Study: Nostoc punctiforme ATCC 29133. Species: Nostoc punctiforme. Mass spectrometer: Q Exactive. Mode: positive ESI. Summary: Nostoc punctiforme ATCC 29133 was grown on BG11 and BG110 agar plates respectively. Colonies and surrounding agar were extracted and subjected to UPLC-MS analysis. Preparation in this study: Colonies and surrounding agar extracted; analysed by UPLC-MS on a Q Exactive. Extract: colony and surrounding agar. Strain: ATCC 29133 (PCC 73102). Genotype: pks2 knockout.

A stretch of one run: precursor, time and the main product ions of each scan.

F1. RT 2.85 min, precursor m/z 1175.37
140.067 60
365.104 182
413.811 42
451.893 40
460.943 42
623.073 45
848.114 78
1013.316 999
1014.317 374
1175.359 728

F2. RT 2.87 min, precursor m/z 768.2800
92.047 42
128.071 42
353.091 208
360.174 351
370.160 234
388.168 94
423.078 234
427.216 104
434.117 106
441.089 242
445.227 999
446.231 234
515.142 116

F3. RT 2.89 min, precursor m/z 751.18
85.029 127
107.967 61
127.039 49
279.039 111
321.047 50
345.048 136
363.057 61
405.068 53
423.079 931
424.081 131
441.090 999
442.092 166
483.101 66
555.124 141
555.624 46
585.134 63

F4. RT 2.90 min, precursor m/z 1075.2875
107.967 44
423.081 154
441.087 70
585.131 515
586.134 57
747.057 50
747.185 999
748.188 285
768.044 41

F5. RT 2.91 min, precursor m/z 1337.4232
186.120 49
411.727 57
438.876 57
947.342 68
964.284 67
1014.303 68
1175.368 999
1176.376 547
1337.421 759

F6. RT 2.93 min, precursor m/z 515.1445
85.029 76
127.039 73
263.059 65
272.064 222
281.069 71
344.085 116
353.090 909
354.092 81
425.111 42
434.116 999
435.119 122

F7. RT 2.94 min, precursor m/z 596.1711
85.029 74
127.039 62
252.076 89
263.059 57
272.063 112
344.085 166
353.090 633
354.092 60
425.112 105
434.116 999
435.118 119
515.142 859
516.145 140
585.133 43

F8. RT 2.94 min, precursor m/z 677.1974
127.039 79
145.049 57
272.064 121
344.084 301
353.090 619
354.092 49
425.111 378
434.116 727
435.121 68
474.094 48
506.137 142
515.142 872
516.145 159
585.132 65
587.165 75
587.663 41
596.169 999
596.670 547
597.172 193
597.669 48

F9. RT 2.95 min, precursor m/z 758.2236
127.039 96
145.049 95
272.064 74
344.085 357
353.090 523
354.093 40
425.111 636
426.116 81
434.116 760
435.118 82
506.137 307
507.138 73
515.143 571
516.146 116
555.117 133
555.625 83
585.131 113
587.163 172
587.664 82
596.169 847
596.670 407
597.169 194
597.671 69
668.190 81
677.195 999
677.696 676
678.198 335
678.695 135
689.204 121
747.175 94

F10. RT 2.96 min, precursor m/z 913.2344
107.967 60
423.079 224
441.089 135
585.131 999
586.135 274

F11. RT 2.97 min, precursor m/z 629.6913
97.028 135
127.039 335
138.055 90
145.049 329
168.065 81
186.075 99
186.105 98
204.085 271
230.095 287
240.108 121
253.070 103
307.100 48
314.075 138
350.142 81
393.068 43
402.162 79
405.069 49
416.115 201
423.080 83
466.103 42
482.224 93
489.142 86
498.150 97
518.650 87
538.782 47
548.664 133
549.164 93
554.666 81
556.786 111
563.667 146
564.169 92
566.779 100
574.795 88
620.684 294
621.184 161
629.689 999

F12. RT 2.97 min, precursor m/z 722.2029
127.039 76
145.049 60
230.094 61
238.092 94
263.058 69
270.189 45
326.074 999
344.085 62
353.089 211
367.079 49
407.942 44
416.107 299
434.116 197
479.121 440
515.139 286
528.345 41
569.152 243
569.652 155
596.167 347
596.670 206
630.708 52
632.167 90
632.661 97
651.141 89
653.188 86
686.722 62
722.198 185
